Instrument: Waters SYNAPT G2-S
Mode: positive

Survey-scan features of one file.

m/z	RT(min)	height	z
261.057	0.58	6.5e2	-
113.004	0.58	5.0e2	-
275.043	0.58	4.3e2	-
836.218	0.62	5.4e2	-
949.255	0.62	7.8e2	-
1170.325	0.62	6.7e2	-
253.028	0.62	6.3e2	-
984.257	0.62	5.7e2	-
1128.283	0.63	8.9e2	-
762.197	0.63	4.8e2	-
427.070	0.63	3.7e2	-
191.071	0.64	7.1e2	-
1054.286	0.65	6.5e2	-
950.265	0.66	8.3e2	1
984.243	0.66	6.2e2	-
538.151	0.67	6.4e2	-
947.251	0.67	5.9e2	-
1022.295	0.67	8.7e2	-
263.100	0.67	5.9e2	-
119.014	0.67	6.3e2	-
129.035	0.67	5.1e2	-
710.190	0.67	5.0e2	-
1058.280	0.68	4.4e2	-
133.029	0.68	3.7e2	-
1021.287	0.68	8.7e2	-
361.086	0.70	4.0e2	-
1128.279	0.70	7.3e2	-
487.494	0.70	5.0e2	-
836.234	0.70	3.9e2	-
463.096	0.70	3.9e2	1
950.252	0.71	4.0e2	-
1171.325	0.71	5.5e2	-
984.249	0.71	4.1e2	1
1025.277	0.71	4.9e2	-
537.157	0.77	6.4e2	-
1129.301	0.77	6.0e2	-
1024.289	0.77	5.3e2	-
515.530	0.77	4.8e2	-
909.225	0.80	4.7e2	-
613.173	0.81	6.9e2	-
